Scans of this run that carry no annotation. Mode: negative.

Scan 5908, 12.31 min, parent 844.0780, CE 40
96.0096; 77 | 127.0518; 72 | 128.0358; 100 | 178.0257; 58
211.9658; 60 | 302.3071; 83 | 305.0355; 57 | 507.6998; 54

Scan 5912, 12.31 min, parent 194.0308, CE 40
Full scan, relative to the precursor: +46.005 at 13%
59.0139; 100 | 80.9659; 39 | 131.0131; 65 | 176.8956; 89

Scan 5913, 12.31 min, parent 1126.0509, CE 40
96.0093; 73 | 128.0361; 85 | 129.9050; 62 | 129.9153; 57
208.1102; 74 | 267.9922; 66 | 290.3135; 55 | 302.2926; 69
389.8252; 72 | 626.1638; 57 | 1012.0037; 77 | 1090.7500; 78
1105.3007; 100

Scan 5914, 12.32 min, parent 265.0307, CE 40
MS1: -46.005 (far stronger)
65.0847; 6 | 131.0139; 19 | 133.0094; 100 | 142.9256; 19
155.9932; 7 | 221.0245; 23 | 247.0195; 8 | 265.0292; 14

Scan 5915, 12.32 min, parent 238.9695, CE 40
59.0140; 100 | 61.0178; 5 | 74.9911; 6 | 116.9289; 22
194.9062; 15 | 223.0293; 60

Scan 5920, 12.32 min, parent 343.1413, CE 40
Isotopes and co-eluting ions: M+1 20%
76.0117; 39 | 99.9261; 45 | 141.9283; 61 | 142.9252; 93
172.9595; 60 | 177.9027; 71 | 343.1418; 100

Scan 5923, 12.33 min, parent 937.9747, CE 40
91.4705; 54 | 93.8459; 61 | 155.5099; 71 | 166.2008; 66
302.2954; 100 | 822.0765; 79

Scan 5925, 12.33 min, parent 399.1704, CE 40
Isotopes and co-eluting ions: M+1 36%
154.9478; 100 | 172.9575; 8 | 209.8536; 4 | 302.2790; 7
372.7630; 5 | 381.1589; 6 | 399.1707; 8

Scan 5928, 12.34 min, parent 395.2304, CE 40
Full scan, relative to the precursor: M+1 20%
50.9676; 38 | 59.0140; 100 | 102.1128; 34 | 142.9247; 49
302.2856; 41 | 372.7027; 48

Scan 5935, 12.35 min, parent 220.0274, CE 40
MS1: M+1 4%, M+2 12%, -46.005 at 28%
86.0103; 2 | 87.0069; 2 | 88.0060; 4 | 89.0024; 6
117.9289; 3 | 118.9253; 2 | 119.9231; 2 | 143.9254; 8
161.9372; 3 | 202.0173; 4 | 202.8514; 3 | 205.1505; 2
210.9425; 2 | 220.0271; 100

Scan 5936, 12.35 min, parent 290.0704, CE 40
99.1008; 63 | 138.9807; 60 | 145.0296; 100

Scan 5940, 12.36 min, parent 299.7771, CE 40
62.0468; 13 | 97.0418; 11 | 158.9073; 11 | 199.8515; 100
295.0176; 12 | 299.7755; 53

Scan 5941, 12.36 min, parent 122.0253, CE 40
66.0351; 52 | 94.0300; 100 | 122.0251; 82

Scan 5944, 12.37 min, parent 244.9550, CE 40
142.9253; 100 | 143.9255; 7 | 244.9554; 41

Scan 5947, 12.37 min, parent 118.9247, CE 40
99.9260; 2 | 101.9244; 3 | 101.9308; 1 | 118.9246; 100

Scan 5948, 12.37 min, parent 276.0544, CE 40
130.0175; 85 | 131.0141; 100 | 142.9252; 19 | 143.9258; 18
144.0331; 33 | 145.0304; 50 | 232.0476; 32 | 233.0424; 11
243.8533; 16 | 261.8620; 19 | 276.0546; 49

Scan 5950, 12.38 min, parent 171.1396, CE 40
130.0178; 11 | 171.1395; 100

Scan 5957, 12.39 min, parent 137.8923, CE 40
50.7481; 10 | 66.2824; 11 | 81.3231; 11 | 89.4511; 14
94.3587; 12 | 118.7901; 12 | 137.8923; 100

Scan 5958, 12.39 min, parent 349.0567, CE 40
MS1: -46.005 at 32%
56.7731; 85 | 66.4771; 96 | 90.7331; 90 | 153.2037; 100
255.4581; 98

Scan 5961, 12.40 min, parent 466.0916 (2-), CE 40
98.3137; 57 | 108.0832; 55 | 121.0302; 100 | 123.8847; 55
246.6945; 65 | 255.3199; 67 | 363.8179; 62 | 429.6501; 57
566.2524; 63 | 591.8615; 66

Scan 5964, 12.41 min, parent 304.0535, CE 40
67.9573; 28 | 173.0282; 82 | 174.0244; 90 | 174.2010; 29
286.0415; 100 | 302.2794; 34 | 304.0501; 45

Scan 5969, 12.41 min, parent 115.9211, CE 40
99.9261; 39 | 100.9265; 1 | 115.9210; 100

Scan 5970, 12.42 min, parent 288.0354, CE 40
51.5921; 10 | 59.0138; 12 | 69.3570; 12 | 142.9258; 28
288.0351; 100

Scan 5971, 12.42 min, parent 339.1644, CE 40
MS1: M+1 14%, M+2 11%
172.9391; 6 | 183.0127; 36 | 246.8291; 6 | 339.1639; 100

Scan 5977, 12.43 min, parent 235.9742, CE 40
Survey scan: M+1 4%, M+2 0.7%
59.0140; 100 | 60.0174; 2 | 191.9846; 8 | 208.9507; 3
235.9741; 5

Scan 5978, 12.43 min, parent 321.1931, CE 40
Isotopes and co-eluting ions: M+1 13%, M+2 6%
76.9703; 47 | 94.9811; 9 | 134.9940; 6 | 136.9726; 3
142.9249; 5 | 150.9894; 9 | 152.9684; 4 | 272.7404; 2
287.1516; 4 | 302.2980; 5 | 303.1822; 43 | 304.1798; 2
305.1615; 7 | 321.1929; 100

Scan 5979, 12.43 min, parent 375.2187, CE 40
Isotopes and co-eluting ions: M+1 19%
51.1353; 94 | 100.7821; 87 | 188.3542; 88 | 191.5929; 100

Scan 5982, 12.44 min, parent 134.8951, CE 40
93.0352; 1 | 99.9262; 5 | 101.9738; 1 | 117.9190; 1
134.8951; 100

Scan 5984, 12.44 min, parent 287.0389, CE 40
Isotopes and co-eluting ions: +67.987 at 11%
94.8691; 23 | 142.9254; 40 | 287.0395; 100

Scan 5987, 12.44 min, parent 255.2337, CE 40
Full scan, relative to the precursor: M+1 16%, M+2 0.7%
113.0621; 1 | 255.2337; 100

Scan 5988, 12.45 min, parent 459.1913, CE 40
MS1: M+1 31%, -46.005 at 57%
260.0479; 85 | 328.2275; 93 | 352.8541; 100 | 358.3757; 96

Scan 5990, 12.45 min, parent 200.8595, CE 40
59.0141; 2 | 99.9261; 100 | 100.9262; 3 | 200.8598; 68

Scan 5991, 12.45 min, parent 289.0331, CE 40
62.4313; 16 | 142.9251; 27 | 154.7662; 16 | 289.0328; 100

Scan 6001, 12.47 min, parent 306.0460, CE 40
101.1353; 11 | 130.0177; 19 | 131.0142; 22 | 174.0247; 88
175.0208; 83 | 228.9763; 11 | 244.0278; 11 | 263.0348; 10
287.8934; 10 | 288.0359; 100 | 289.0329; 11 | 302.2887; 14
306.0464; 28

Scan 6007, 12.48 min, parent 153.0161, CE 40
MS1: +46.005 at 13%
55.2437; 6 | 87.1206; 7 | 95.1389; 6 | 106.7031; 7
133.0096; 100 | 153.0167; 20

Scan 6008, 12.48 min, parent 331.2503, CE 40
73.0723; 15 | 107.9460; 14 | 117.9637; 14 | 141.9296; 20
142.9257; 100 | 143.9255; 20 | 177.8447; 15 | 281.3077; 15
288.0316; 16 | 318.0009; 20 | 331.2495; 98

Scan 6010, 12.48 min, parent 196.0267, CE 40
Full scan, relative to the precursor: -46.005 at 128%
132.0137; 100 | 133.0096; 52 | 134.0482; 26 | 176.0209; 67
177.0164; 28 | 178.0164; 42

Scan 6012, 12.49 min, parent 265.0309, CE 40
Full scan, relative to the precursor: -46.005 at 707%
131.0145; 22 | 133.0096; 100 | 142.9254; 15 | 218.0934; 6
221.0249; 20 | 247.0199; 6 | 265.0321; 29

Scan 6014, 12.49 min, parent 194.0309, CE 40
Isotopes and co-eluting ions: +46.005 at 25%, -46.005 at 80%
59.0139; 100 | 76.5123; 48 | 92.1658; 60 | 106.7211; 52
172.9466; 49 | 185.6368; 56

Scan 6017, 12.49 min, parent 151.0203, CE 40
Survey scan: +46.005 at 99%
56.0001; 7 | 56.9740; 5 | 118.9002; 6 | 129.9044; 6
131.0142; 100 | 132.0134; 29 | 136.0170; 17 | 151.0208; 10

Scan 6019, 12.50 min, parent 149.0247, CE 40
108.2704; 100

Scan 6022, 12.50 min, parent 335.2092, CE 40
59.9737; 16 | 142.9255; 22 | 163.8681; 15 | 168.9183; 14
174.1934; 14 | 175.0110; 15 | 271.9161; 17 | 303.1821; 58
327.7345; 19 | 335.2093; 100

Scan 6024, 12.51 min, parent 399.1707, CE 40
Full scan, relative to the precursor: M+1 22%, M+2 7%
125.0801; 3 | 149.1213; 3 | 154.9480; 100 | 172.9583; 6
399.1709; 9

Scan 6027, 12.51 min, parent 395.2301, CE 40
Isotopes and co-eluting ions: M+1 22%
59.0140; 100 | 128.8917; 29 | 200.1931; 30 | 302.2801; 100

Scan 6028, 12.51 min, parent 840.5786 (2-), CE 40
153.8725; 16 | 232.1548; 17 | 255.2350; 44 | 277.6828; 17
294.5227; 17 | 303.2335; 69 | 766.5398; 100 | 1562.0844; 22

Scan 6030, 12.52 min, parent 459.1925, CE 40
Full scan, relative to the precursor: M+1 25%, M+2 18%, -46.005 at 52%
58.9428; 36 | 60.0884; 30 | 302.2762; 100 | 302.3152; 75
369.8661; 43

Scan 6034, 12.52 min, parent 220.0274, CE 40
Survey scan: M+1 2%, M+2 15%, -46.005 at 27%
86.0101; 2 | 88.0059; 3 | 89.0027; 10 | 117.9292; 4
118.9255; 2 | 119.9249; 2 | 142.9260; 2 | 143.9256; 9
149.1216; 2 | 176.0197; 4 | 177.0161; 2 | 202.0170; 3
202.8511; 5 | 220.0273; 100

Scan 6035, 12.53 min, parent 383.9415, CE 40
59.0140; 100 | 72.7236; 9 | 97.2903; 10 | 115.0672; 10
184.4259; 9 | 235.9720; 16

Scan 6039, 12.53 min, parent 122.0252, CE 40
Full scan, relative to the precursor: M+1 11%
66.0353; 45 | 94.0300; 100 | 122.0248; 76

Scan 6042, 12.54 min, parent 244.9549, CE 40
142.9253; 100 | 143.9250; 8 | 244.9555; 53

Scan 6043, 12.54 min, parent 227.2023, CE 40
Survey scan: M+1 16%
139.9347; 8 | 227.2022; 100

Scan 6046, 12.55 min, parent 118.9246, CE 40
99.9260; 2 | 101.9243; 4 | 101.9308; 1 | 118.9246; 100

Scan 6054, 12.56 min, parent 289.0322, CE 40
133.5134; 14 | 142.9266; 21 | 236.8933; 12 | 289.0338; 100

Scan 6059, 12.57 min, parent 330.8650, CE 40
62.8892; 16 | 142.9250; 100 | 246.1060; 12 | 302.2904; 15
313.0344; 20 | 317.2971; 15 | 330.8650; 18

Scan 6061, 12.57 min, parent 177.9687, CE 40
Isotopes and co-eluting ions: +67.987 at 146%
59.0141; 100 | 121.9056; 9 | 135.8370; 10 | 148.9723; 10

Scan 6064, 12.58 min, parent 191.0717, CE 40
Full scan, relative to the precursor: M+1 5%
59.0140; 100 | 67.9987; 8 | 89.9260; 17 | 148.9394; 29

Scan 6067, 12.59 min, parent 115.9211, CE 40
99.9261; 38 | 100.9261; 1 | 115.9210; 100

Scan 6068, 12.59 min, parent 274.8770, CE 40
120.1573; 6 | 122.8715; 8 | 129.0216; 14 | 130.0175; 47
131.0145; 9 | 142.9252; 100 | 144.0336; 14 | 145.0300; 8
242.8503; 33 | 260.8615; 46

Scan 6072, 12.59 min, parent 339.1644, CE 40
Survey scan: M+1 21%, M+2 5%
114.1820; 6 | 153.2149; 6 | 183.0127; 59 | 339.1646; 100

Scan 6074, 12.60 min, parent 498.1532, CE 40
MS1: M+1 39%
60.7896; 81 | 200.1858; 100 | 289.4755; 90

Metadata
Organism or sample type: Mus musculus
Instrument: Thermo Q Exactive HF hybrid Orbitrap
Study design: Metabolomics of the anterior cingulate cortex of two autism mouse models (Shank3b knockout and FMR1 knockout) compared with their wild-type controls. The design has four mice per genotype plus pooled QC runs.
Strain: C57 (wild-type control for Shank3b)
Material: anterior cingulate cortex
Genotype: wild type
Sample: treatment: WT; chromatography: Reversed phase; Thermo Hypersil GOLD aQ (100 x 2.1mm,1.9um)
Study: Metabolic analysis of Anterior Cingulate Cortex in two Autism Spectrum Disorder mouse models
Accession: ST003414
